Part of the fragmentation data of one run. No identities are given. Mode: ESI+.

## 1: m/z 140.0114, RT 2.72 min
MZ: 78.9992, 92.9741, 97.0067, 99.0020, 99.9940, 101.9910, 120.9864, 122.9673, 124.9656, 127.9722
I(rel): 0.26, 0.20, 1.00, 0.99, 0.23, 0.49, 0.29, 0.36, 0.49, 0.45

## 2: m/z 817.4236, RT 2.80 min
MZ: 79.0548, 85.0282, 97.0647, 177.0805, 273.1368, 311.2035, 329.2132, 330.2139, 347.2232, 365.2349
I(rel): 0.08, 0.13, 1.00, 0.07, 0.10, 0.13, 0.19, 0.09, 0.16, 0.15

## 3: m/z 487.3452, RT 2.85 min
MZ: 107.0859, 147.1174, 173.1333, 187.1507, 199.1499, 201.1653, 369.2756, 423.3295, 441.3381, 442.3408
I(rel): 0.44, 0.27, 0.27, 0.19, 0.18, 0.18, 0.24, 0.30, 1.00, 0.25

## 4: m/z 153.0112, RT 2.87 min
MZ: 78.9968, 97.0070, 101.0121, 104.9965, 108.9898, 110.0188, 123.0071, 139.0005, 140.9799, 141.0188
I(rel): 0.34, 1.00, 0.16, 0.26, 0.21, 0.23, 0.20, 0.16, 0.38, 0.28

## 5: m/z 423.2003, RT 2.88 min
MZ: 98.9752, 119.0840, 133.1002, 134.9950, 145.1009, 147.1162, 176.9899, 194.9995, 213.0103, 237.0112
I(rel): 0.37, 0.15, 0.16, 0.22, 0.17, 0.14, 0.74, 1.00, 0.20, 0.57

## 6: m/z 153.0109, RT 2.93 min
MZ: 78.9968, 97.0079, 101.0125, 104.9994, 110.0227, 118.0151, 123.0098, 139.0029, 140.9794, 141.0141
I(rel): 0.79, 1.00, 0.21, 0.25, 0.22, 0.27, 0.50, 0.42, 0.66, 0.63

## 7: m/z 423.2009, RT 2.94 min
MZ: 98.9738, 176.9883, 195.0004, 198.0266, 201.1612, 213.0142, 237.0078, 243.0541, 303.0544, 407.3282
I(rel): 0.33, 0.85, 1.00, 0.29, 0.28, 0.35, 0.37, 0.71, 0.67, 0.30

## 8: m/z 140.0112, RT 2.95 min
MZ: 78.9995, 88.9950, 96.0012, 97.0062, 99.0027, 106.9529, 117.0127, 124.9629, 125.9697, 126.9803
I(rel): 0.16, 0.21, 0.21, 0.68, 1.00, 0.12, 0.22, 0.22, 0.27, 0.13

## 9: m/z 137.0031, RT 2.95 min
MZ: 77.9888, 86.0029, 86.9935, 87.9955, 95.0085, 95.9991, 99.0064, 104.0149, 116.0061, 125.0095
I(rel): 0.34, 0.15, 0.60, 0.07, 0.97, 1.00, 0.07, 0.59, 0.37, 0.13

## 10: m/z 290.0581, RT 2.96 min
MZ: 95.0502, 105.0404, 134.9796, 152.9875, 171.0011, 179.0030, 185.0120, 197.0119, 215.0241, 233.0334
I(rel): 0.24, 0.64, 0.27, 0.25, 0.22, 0.33, 0.19, 0.70, 1.00, 0.20

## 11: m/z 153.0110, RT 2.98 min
MZ: 78.9967, 90.9786, 97.0076, 110.0193, 118.0171, 123.0080, 132.0140, 140.9733, 141.0162, 142.9965
I(rel): 0.44, 0.27, 1.00, 0.30, 0.21, 0.43, 0.21, 0.20, 0.33, 0.33

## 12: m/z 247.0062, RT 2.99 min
MZ: 140.9954, 143.0116, 143.9832, 153.8940, 159.0078, 168.9171, 168.9921, 171.9052, 186.9289, 187.0030
I(rel): 0.20, 0.51, 0.29, 0.31, 1.00, 0.25, 0.22, 0.60, 0.68, 0.75

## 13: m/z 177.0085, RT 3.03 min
MZ: 86.0032, 86.9946, 95.0088, 96.0057, 104.0144, 105.0127, 116.0060, 117.0032, 118.0003, 125.0101
I(rel): 0.24, 0.20, 1.00, 0.34, 0.59, 0.14, 0.21, 0.17, 0.15, 0.14

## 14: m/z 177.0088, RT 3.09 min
MZ: 86.0033, 86.9960, 95.0092, 96.0061, 104.0137, 105.0117, 116.0061, 117.0027, 118.0011, 125.0103
I(rel): 0.30, 0.11, 1.00, 0.22, 0.42, 0.11, 0.30, 0.18, 0.11, 0.13

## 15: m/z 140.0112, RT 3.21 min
MZ: 80.9951, 87.9948, 88.9306, 97.0083, 97.9965, 99.0028, 106.9503, 107.9612, 108.9998, 115.0201
I(rel): 0.20, 0.27, 0.19, 0.54, 0.27, 1.00, 0.16, 0.17, 0.18, 0.18

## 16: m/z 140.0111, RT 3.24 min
MZ: 78.9974, 80.9926, 87.9929, 88.9934, 97.0085, 99.0037, 101.9938, 110.0096, 123.9841, 127.9849
I(rel): 1.00, 0.27, 0.35, 0.20, 0.91, 0.46, 0.27, 0.54, 0.24, 0.30

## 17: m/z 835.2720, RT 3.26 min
MZ: 281.1180, 309.1140, 310.1179, 328.0876, 337.0930, 383.0822, 384.0866, 401.0924, 509.1576, 509.6581
I(rel): 0.36, 0.83, 0.18, 0.40, 0.51, 1.00, 0.19, 0.25, 0.48, 0.29

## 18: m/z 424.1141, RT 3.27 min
MZ: 152.9900, 231.0525, 252.0808, 281.1193, 309.1126, 328.0876, 337.0921, 365.0698, 383.0828, 401.0903
I(rel): 0.26, 0.57, 0.25, 0.52, 0.78, 0.33, 0.35, 0.26, 1.00, 0.27

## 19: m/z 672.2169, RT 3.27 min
MZ: 251.1074, 279.1042, 281.1184, 282.1226, 309.1135, 310.1173, 311.1199, 337.0922, 349.1073, 383.0799
I(rel): 0.11, 0.12, 0.32, 0.21, 1.00, 0.76, 0.14, 0.14, 0.25, 0.28

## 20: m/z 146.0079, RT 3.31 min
MZ: 72.9345, 86.0006, 95.0107, 95.9988, 104.0169, 106.9250, 107.9186, 108.9562, 134.9217, 135.9195
I(rel): 0.65, 0.35, 0.43, 0.81, 0.88, 0.24, 0.39, 0.28, 1.00, 0.31

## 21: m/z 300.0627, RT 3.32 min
MZ: 134.9771, 152.9907, 165.0688, 171.0008, 179.0394, 201.0492, 222.0493, 231.0523, 265.0874, 266.0990
I(rel): 0.38, 0.23, 0.17, 0.16, 0.22, 0.38, 0.27, 1.00, 0.55, 0.17

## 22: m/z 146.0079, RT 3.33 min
MZ: 86.0188, 86.9936, 88.0011, 90.9491, 95.0083, 104.0122, 116.0041, 117.9999, 134.9202, 136.9125
I(rel): 0.22, 0.41, 0.22, 0.59, 1.00, 0.37, 0.36, 0.21, 0.20, 0.32

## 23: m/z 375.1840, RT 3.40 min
MZ: 104.9076, 105.0379, 122.0368, 123.0414, 137.0602, 138.0637, 170.9634, 182.0267, 234.9675, 271.1304
I(rel): 0.07, 0.27, 0.15, 0.08, 1.00, 0.10, 0.09, 0.05, 0.11, 0.07

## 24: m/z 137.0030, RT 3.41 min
MZ: 86.0037, 86.9930, 94.0420, 95.0077, 95.9984, 96.9989, 104.0155, 116.0089, 121.0261, 125.0126
I(rel): 0.21, 0.40, 0.12, 0.51, 1.00, 0.08, 0.28, 0.15, 0.21, 0.10

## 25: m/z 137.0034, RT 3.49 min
MZ: 76.9996, 77.9854, 86.0030, 86.9931, 95.0097, 95.9990, 104.0135, 116.0057, 118.9921, 125.0121
I(rel): 0.13, 0.11, 0.20, 0.59, 1.00, 0.43, 0.24, 0.10, 0.03, 0.10

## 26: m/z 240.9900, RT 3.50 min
MZ: 84.9598, 91.0441, 102.9692, 134.9780, 148.0417, 162.9727, 168.0876, 180.9521, 180.9853, 199.0002
I(rel): 1.00, 0.05, 0.12, 0.11, 0.07, 0.21, 0.05, 0.05, 0.26, 0.12

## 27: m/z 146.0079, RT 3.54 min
MZ: 70.9576, 77.9883, 86.0026, 86.9908, 90.9444, 95.0098, 95.9969, 106.9292, 108.9551, 125.0107
I(rel): 0.20, 0.43, 0.22, 0.32, 0.21, 1.00, 0.65, 0.26, 0.34, 0.45

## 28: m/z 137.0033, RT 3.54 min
MZ: 71.9498, 77.0002, 77.9880, 86.0045, 86.9934, 95.0094, 95.9973, 104.0141, 116.0070, 125.0109
I(rel): 0.08, 0.11, 0.23, 0.32, 0.96, 1.00, 0.72, 0.41, 0.23, 0.19

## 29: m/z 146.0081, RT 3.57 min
MZ: 72.9357, 86.9864, 90.9547, 95.0094, 95.0962, 95.9992, 104.0161, 116.0081, 123.9892, 134.9206
I(rel): 0.48, 0.44, 0.30, 1.00, 0.31, 0.41, 0.66, 0.43, 0.45, 0.33

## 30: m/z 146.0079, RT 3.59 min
MZ: 77.9859, 86.0037, 86.9937, 88.9132, 90.9478, 95.0089, 96.0000, 104.0124, 124.9958, 134.9175
I(rel): 0.35, 0.18, 0.47, 0.18, 0.23, 1.00, 0.68, 0.59, 0.21, 0.39

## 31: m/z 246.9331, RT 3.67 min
MZ: 90.9024, 108.9139, 153.8934, 159.0071, 168.9184, 168.9906, 171.9038, 186.9277, 187.0018, 189.9196
I(rel): 0.30, 0.20, 0.30, 0.47, 0.53, 0.26, 0.59, 1.00, 0.28, 0.27

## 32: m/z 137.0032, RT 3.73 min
MZ: 77.9877, 86.0032, 86.9935, 87.9297, 95.0085, 95.9984, 97.0059, 104.0145, 116.0045, 125.0119
I(rel): 0.28, 0.28, 0.47, 0.07, 1.00, 0.41, 0.08, 0.39, 0.13, 0.08

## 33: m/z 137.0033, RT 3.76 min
MZ: 76.9947, 77.9867, 86.0028, 86.9941, 95.0087, 95.9976, 104.0140, 108.0094, 116.9953, 125.0132
I(rel): 0.08, 0.26, 0.20, 0.71, 1.00, 0.59, 0.44, 0.09, 0.09, 0.08

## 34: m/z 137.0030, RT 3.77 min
MZ: 76.9978, 77.9872, 86.0038, 86.9925, 95.0089, 95.9983, 97.0047, 104.0144, 109.9891, 116.0046
I(rel): 0.09, 0.28, 0.28, 0.75, 1.00, 0.48, 0.07, 0.44, 0.07, 0.17

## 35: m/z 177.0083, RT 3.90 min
MZ: 86.0031, 86.9994, 95.0086, 96.0066, 104.0143, 105.0119, 116.0052, 117.0025, 125.0119, 147.0054
I(rel): 0.20, 0.13, 1.00, 0.34, 0.40, 0.21, 0.24, 0.17, 0.13, 0.15

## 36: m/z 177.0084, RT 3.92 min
MZ: 86.0038, 86.9957, 95.0092, 96.0056, 104.0146, 105.0114, 116.0062, 117.0082, 125.0124, 126.0099
I(rel): 0.27, 0.14, 1.00, 0.27, 0.43, 0.12, 0.19, 0.11, 0.20, 0.10

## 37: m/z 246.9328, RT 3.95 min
MZ: 108.9140, 143.9830, 153.8934, 159.0091, 168.9182, 168.9917, 171.9053, 186.9296, 187.0060, 204.9414
I(rel): 0.24, 0.21, 0.38, 0.46, 0.33, 0.21, 0.70, 1.00, 0.19, 0.16

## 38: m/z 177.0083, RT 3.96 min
MZ: 86.0025, 86.9928, 95.0086, 96.0065, 104.0145, 105.0126, 116.0046, 117.0043, 125.0115, 147.0077
I(rel): 0.18, 0.09, 1.00, 0.18, 0.37, 0.09, 0.11, 0.09, 0.10, 0.10

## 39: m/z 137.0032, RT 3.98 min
MZ: 77.9829, 86.0043, 86.9925, 87.9974, 88.9974, 95.0095, 95.9985, 104.0137, 107.0000, 116.0065
I(rel): 0.16, 0.30, 0.78, 0.12, 0.09, 1.00, 0.69, 0.42, 0.19, 0.15

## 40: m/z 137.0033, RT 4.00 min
MZ: 77.9883, 80.0143, 86.0033, 86.9934, 95.0089, 95.9977, 96.9977, 104.0133, 108.0150, 116.0049
I(rel): 0.31, 0.07, 0.37, 0.38, 1.00, 0.56, 0.12, 0.34, 0.07, 0.14

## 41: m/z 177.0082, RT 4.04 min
MZ: 86.0028, 87.0005, 87.9987, 95.0093, 96.0067, 104.0136, 105.0126, 116.0054, 118.0002, 147.0044
I(rel): 0.26, 0.18, 0.10, 1.00, 0.44, 0.56, 0.23, 0.30, 0.13, 0.11

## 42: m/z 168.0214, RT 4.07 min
MZ: 91.9852, 100.0000, 100.9976, 101.9957, 108.0164, 109.0071, 111.0021, 120.9810, 138.0184, 155.9548
I(rel): 0.17, 0.88, 0.36, 0.41, 1.00, 0.82, 0.25, 0.27, 0.77, 0.24

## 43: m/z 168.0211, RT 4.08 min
MZ: 87.0199, 100.0008, 101.0027, 101.9986, 102.9962, 108.0171, 109.0059, 111.0033, 138.0185, 155.9539
I(rel): 0.26, 1.00, 0.32, 0.67, 0.20, 0.65, 0.43, 0.47, 0.28, 0.23

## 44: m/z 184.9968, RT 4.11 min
MZ: 70.9558, 72.9382, 134.9181, 136.9181, 137.9301, 153.9598, 154.9318, 154.9959, 156.9442, 166.9415
I(rel): 0.10, 0.15, 0.13, 0.09, 0.16, 1.00, 0.36, 0.24, 0.40, 0.23

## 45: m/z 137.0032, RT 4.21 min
MZ: 76.9937, 77.9748, 86.9678, 86.9938, 87.9980, 95.0077, 95.9981, 102.9509, 104.0105
I(rel): 0.19, 0.26, 0.25, 0.81, 0.51, 1.00, 0.86, 0.12, 0.59

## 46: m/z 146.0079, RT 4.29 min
MZ: 77.9872, 86.0028, 86.9837, 95.0093, 96.1159, 97.0009, 104.0140, 116.9144, 118.9462, 122.9939
I(rel): 0.35, 0.46, 0.67, 0.34, 0.33, 0.64, 1.00, 0.27, 0.28, 0.28

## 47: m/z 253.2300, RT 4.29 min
MZ: 71.0603, 94.0426, 105.0389, 139.9256, 140.9299, 156.9451, 159.8797, 191.9153, 211.9185, 253.2269
I(rel): 0.36, 0.12, 0.14, 0.21, 0.17, 0.12, 0.15, 0.25, 0.12, 1.00

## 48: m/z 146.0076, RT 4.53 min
MZ: 79.0255, 86.9903, 87.9282, 87.9970, 92.9340, 95.0096, 95.9985
I(rel): 0.62, 0.30, 0.39, 0.39, 0.42, 0.81, 1.00

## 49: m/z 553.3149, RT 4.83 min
MZ: 225.0454, 251.0484, 252.0510, 307.1107, 308.1146, 363.1728, 364.1779, 419.2347, 420.2357, 475.2934
I(rel): 0.14, 0.97, 0.22, 0.53, 0.11, 1.00, 0.26, 0.77, 0.13, 0.32

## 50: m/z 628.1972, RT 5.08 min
MZ: 91.0580, 167.0549, 223.0627, 225.0440, 285.0106, 299.0622, 300.0635, 355.0704, 356.0679, 371.1027
I(rel): 0.28, 0.21, 0.49, 0.97, 0.64, 0.85, 0.19, 1.00, 0.29, 0.43

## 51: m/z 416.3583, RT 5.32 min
MZ: 79.0211, 80.0201, 83.0860, 93.0713, 109.1021, 135.1159, 303.3038, 321.3188, 338.3433, 339.3463
I(rel): 1.00, 0.06, 0.07, 0.07, 0.06, 0.07, 0.14, 0.18, 0.64, 0.14

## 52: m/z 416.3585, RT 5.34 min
MZ: 79.0210, 97.1063, 100.0737, 107.0874, 116.0330, 150.9471, 190.9081, 213.8987, 296.1965, 338.3513
I(rel): 1.00, 0.11, 0.12, 0.15, 0.15, 0.11, 0.14, 0.15, 0.12, 0.29

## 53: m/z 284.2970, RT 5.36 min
MZ: 106.0458, 116.9705, 186.8743, 196.2038, 210.8837, 216.7783, 228.8974, 238.8839, 266.2431, 284.3006
I(rel): 0.15, 0.25, 0.14, 0.13, 0.37, 0.14, 0.16, 0.22, 0.14, 1.00

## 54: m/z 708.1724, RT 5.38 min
MZ: 117.9618, 236.1545, 285.0134, 300.0695, 365.1464, 371.1643, 389.1725, 448.8984, 660.5027, 708.1723
I(rel): 0.02, 0.04, 0.02, 0.02, 0.02, 0.02, 0.02, 0.02, 0.02, 1.00

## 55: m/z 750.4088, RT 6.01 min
MZ: 333.0708, 387.2089, 653.3194, 693.3520, 694.3535, 695.3480, 709.3835, 710.3873, 711.3804, 712.3750
I(rel): 0.02, 0.03, 0.03, 0.13, 0.05, 0.03, 1.00, 0.36, 0.28, 0.03

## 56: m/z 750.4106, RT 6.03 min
MZ: 331.1472, 333.0694, 387.2059, 693.3509, 694.3505, 695.3515, 709.3823, 710.3852, 711.3815, 712.3866
I(rel): 0.04, 0.03, 0.04, 0.14, 0.07, 0.05, 1.00, 0.38, 0.28, 0.04

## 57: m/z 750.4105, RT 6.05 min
MZ: 331.1458, 387.2131, 487.1844, 693.3547, 694.3503, 695.3519, 709.3826, 710.3863, 711.3828, 712.3822
I(rel): 0.05, 0.03, 0.03, 0.13, 0.05, 0.05, 1.00, 0.33, 0.29, 0.03

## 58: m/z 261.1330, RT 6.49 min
MZ: 105.0393, 122.9182, 146.0699, 161.0962, 162.9812, 170.9936, 189.0891, 233.8988, 238.8856, 261.1302
I(rel): 0.10, 0.07, 0.10, 0.06, 0.07, 0.20, 0.09, 0.07, 0.06, 1.00

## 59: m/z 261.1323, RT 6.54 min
MZ: 79.0185, 98.9850, 105.0427, 133.9750, 141.0723, 146.0761, 154.9460, 161.1007, 170.9986, 261.1317
I(rel): 0.05, 0.04, 0.04, 0.04, 0.04, 0.04, 0.04, 0.09, 0.16, 1.00

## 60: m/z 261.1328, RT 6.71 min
MZ: 91.0542, 92.9501, 152.9874, 154.9680, 170.9933, 191.0040, 194.0685, 198.1354, 245.0799, 261.1330
I(rel): 0.08, 0.07, 0.10, 0.08, 0.16, 0.06, 0.06, 0.06, 0.11, 1.00

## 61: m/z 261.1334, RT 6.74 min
MZ: 117.9874, 119.0502, 128.0616, 163.0280, 170.1106, 170.9954, 180.9912, 194.0128, 245.1520, 261.1326
I(rel): 0.05, 0.11, 0.07, 0.05, 0.05, 0.14, 0.06, 0.07, 0.07, 1.00

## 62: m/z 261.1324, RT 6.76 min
MZ: 107.0472, 151.9231, 154.9456, 161.8492, 170.9982, 184.9416, 194.0094, 219.9899, 238.8823, 261.1323
I(rel): 0.06, 0.04, 0.11, 0.04, 0.05, 0.07, 0.07, 0.04, 0.07, 1.00

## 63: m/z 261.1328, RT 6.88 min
MZ: 73.9745, 123.0454, 152.9877, 154.9494, 159.0783, 170.9949, 186.2272, 192.8723, 217.1576, 261.1322
I(rel): 0.05, 0.05, 0.09, 0.08, 0.06, 0.17, 0.04, 0.08, 0.06, 1.00

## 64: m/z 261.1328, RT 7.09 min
MZ: 79.0503, 105.0317, 146.0981, 156.9652, 176.0018, 179.1129, 181.9450, 214.1227, 228.8945, 261.1319
I(rel): 0.05, 0.09, 0.05, 0.10, 0.05, 0.04, 0.06, 0.05, 0.06, 1.00

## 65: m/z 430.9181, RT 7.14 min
MZ: 87.9770, 90.9757, 119.0825, 135.0004, 158.9638, 160.0321, 202.9461, 226.9506, 227.9597, 291.0783
I(rel): 0.07, 1.00, 0.10, 0.07, 0.76, 0.07, 0.08, 0.52, 0.06, 0.06

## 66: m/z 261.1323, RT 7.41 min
MZ: 105.0706, 121.0609, 133.1030, 161.1029, 170.9661, 170.9950, 172.9950, 210.8843, 228.8935, 261.1348
I(rel): 0.06, 0.06, 0.05, 0.09, 0.06, 0.07, 0.07, 0.05, 0.06, 1.00

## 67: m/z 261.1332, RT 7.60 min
MZ: 126.9709, 131.0935, 133.0689, 134.0603, 170.9959, 171.9981, 189.0917, 194.0098, 228.8965, 261.1328
I(rel): 0.06, 0.06, 0.05, 0.04, 0.06, 0.04, 0.05, 0.06, 0.11, 1.00

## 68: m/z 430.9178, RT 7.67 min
MZ: 90.9771, 109.0469, 118.0036, 153.0552, 156.9932, 158.9639, 226.9536, 227.9613, 295.0984, 385.2212
I(rel): 1.00, 0.06, 0.06, 0.04, 0.04, 0.85, 0.97, 0.05, 0.06, 0.04

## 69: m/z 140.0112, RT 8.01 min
MZ: 80.9927, 93.9751, 96.9775, 97.0074, 99.0036, 117.0156, 118.0179, 124.9620, 125.9717, 134.9594
I(rel): 0.19, 0.08, 0.11, 0.91, 1.00, 0.11, 0.09, 0.51, 0.17, 0.13

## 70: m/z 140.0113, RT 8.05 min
MZ: 78.9960, 80.9926, 96.9727, 97.0066, 97.9923, 99.0032, 101.9928, 124.9642, 125.9691, 126.9886
I(rel): 0.52, 0.24, 0.13, 0.95, 0.11, 1.00, 0.22, 0.40, 0.18, 0.11

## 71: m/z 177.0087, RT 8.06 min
MZ: 86.0032, 86.9941, 95.0087, 96.0059, 97.0043, 104.0147, 105.0123, 116.0061, 117.0031, 126.0099
I(rel): 0.33, 0.12, 1.00, 0.25, 0.11, 0.43, 0.10, 0.22, 0.10, 0.14

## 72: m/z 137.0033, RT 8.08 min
MZ: 77.9870, 86.0030, 86.9933, 87.9997, 95.0087, 95.9980, 97.0018, 104.0148, 116.0052, 125.0108
I(rel): 0.27, 0.23, 1.00, 0.11, 0.79, 0.92, 0.09, 0.43, 0.18, 0.08

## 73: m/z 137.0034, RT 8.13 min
MZ: 76.9976, 77.9860, 86.0031, 86.9928, 87.9989, 95.0089, 95.9969, 97.0028, 99.0063, 104.0139
I(rel): 0.08, 0.25, 0.14, 0.68, 0.06, 1.00, 0.49, 0.11, 0.11, 0.47

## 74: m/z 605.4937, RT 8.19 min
MZ: 152.9496, 155.9349, 168.9624, 170.9583, 188.9702, 545.4879, 545.9857, 546.4884, 565.9566, 575.4961
I(rel): 0.43, 0.23, 0.10, 1.00, 0.25, 0.90, 0.20, 0.14, 0.17, 0.12

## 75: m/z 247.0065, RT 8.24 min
MZ: 125.0006, 140.9985, 143.0122, 143.9843, 159.0068, 168.9176, 168.9916, 171.9044, 186.9278, 187.0024
I(rel): 0.23, 0.20, 0.61, 0.31, 1.00, 0.19, 0.41, 0.30, 0.51, 0.80

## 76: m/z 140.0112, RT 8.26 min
MZ: 78.9957, 80.9931, 89.9926, 97.0077, 99.0020, 106.9660, 118.9974, 119.0153, 122.9656, 125.0041
I(rel): 0.33, 0.31, 0.08, 1.00, 0.41, 0.15, 0.08, 0.11, 0.11, 0.08

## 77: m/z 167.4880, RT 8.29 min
MZ: 72.9369, 97.0071, 100.0008, 101.9977, 108.0179, 109.0080, 123.9925, 134.9558, 138.9925, 152.9692
I(rel): 0.22, 0.18, 0.61, 0.38, 0.32, 0.37, 0.20, 1.00, 0.24, 0.44

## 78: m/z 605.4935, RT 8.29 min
MZ: 152.9480, 155.9340, 170.9578, 188.9695, 536.4843, 545.4893, 545.9890, 546.4806, 566.9736, 575.4930
I(rel): 0.59, 0.15, 1.00, 0.22, 0.11, 0.97, 0.22, 0.17, 0.11, 0.22

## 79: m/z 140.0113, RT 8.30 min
MZ: 78.9810, 78.9959, 88.9917, 92.9737, 97.0072, 99.0018, 117.0127, 122.9677, 124.9490, 131.9951
I(rel): 0.17, 0.42, 0.22, 0.15, 1.00, 0.41, 0.26, 0.15, 0.13, 0.11

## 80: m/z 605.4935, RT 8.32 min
MZ: 152.9475, 155.9349, 170.9581, 188.9672, 321.9341, 536.4814, 545.4885, 545.9899, 546.4921, 575.4886
I(rel): 0.65, 0.28, 1.00, 0.13, 0.12, 0.14, 0.73, 0.29, 0.10, 0.23

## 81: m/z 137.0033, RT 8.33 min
MZ: 76.9981, 77.9930, 85.9973, 86.9926, 95.0083, 95.1273, 95.9975, 97.0040, 104.0127, 116.0053
I(rel): 0.08, 0.10, 0.14, 1.00, 0.69, 0.06, 0.58, 0.19, 0.31, 0.31

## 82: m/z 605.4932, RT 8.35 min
MZ: 137.9221, 152.9476, 155.9348, 170.9574, 188.9659, 247.9311, 545.4894, 545.9935, 566.4908, 575.4919
I(rel): 0.11, 0.59, 0.10, 1.00, 0.16, 0.18, 0.77, 0.24, 0.10, 0.25

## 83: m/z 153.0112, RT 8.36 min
MZ: 72.9364, 78.9963, 90.9473, 97.0069, 101.0131, 104.9953, 123.0082, 140.9796, 141.0170, 141.9888
I(rel): 0.19, 0.20, 0.17, 1.00, 0.19, 0.21, 0.20, 0.18, 0.26, 0.19

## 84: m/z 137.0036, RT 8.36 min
MZ: 77.9858, 86.0024, 86.9923, 87.9981, 95.0090, 95.9989, 104.0156, 107.0039, 116.0036, 125.0098
I(rel): 0.15, 0.32, 1.00, 0.15, 0.67, 0.84, 0.26, 0.16, 0.19, 0.10

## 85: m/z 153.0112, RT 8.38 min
MZ: 72.9359, 78.9964, 97.0071, 101.0105, 104.9949, 108.9878, 122.9711, 123.0086, 140.9794, 141.0155
I(rel): 0.17, 0.54, 1.00, 0.14, 0.22, 0.15, 0.16, 0.20, 0.21, 0.34

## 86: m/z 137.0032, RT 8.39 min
MZ: 77.9865, 78.9994, 86.0027, 86.9928, 94.9032, 95.0105, 95.9989, 99.0083, 104.0140, 116.0062
I(rel): 0.32, 0.10, 0.51, 0.45, 0.08, 0.57, 1.00, 0.08, 0.41, 0.21

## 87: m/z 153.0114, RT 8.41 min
MZ: 78.9975, 90.9794, 97.0081, 104.9932, 109.0116, 118.0160, 123.0090, 138.9992, 140.9809, 141.0173
I(rel): 0.44, 0.16, 1.00, 0.18, 0.21, 0.23, 0.47, 0.16, 0.41, 0.31

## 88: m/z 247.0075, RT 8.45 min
MZ: 125.0007, 143.0120, 143.9835, 153.8937, 159.0074, 168.9180, 168.9909, 171.9062, 186.9276, 187.0024
I(rel): 0.17, 0.33, 0.38, 0.19, 1.00, 0.21, 0.27, 0.35, 0.29, 0.62

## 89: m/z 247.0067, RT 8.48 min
MZ: 125.0020, 140.9963, 143.0104, 143.9841, 159.0074, 168.9200, 168.9917, 171.9056, 186.9280, 187.0023
I(rel): 0.35, 0.31, 0.58, 0.29, 1.00, 0.26, 0.51, 0.37, 0.75, 0.85

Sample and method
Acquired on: Maxis II HD Bruker q-TOF
This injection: run type: standard
Title: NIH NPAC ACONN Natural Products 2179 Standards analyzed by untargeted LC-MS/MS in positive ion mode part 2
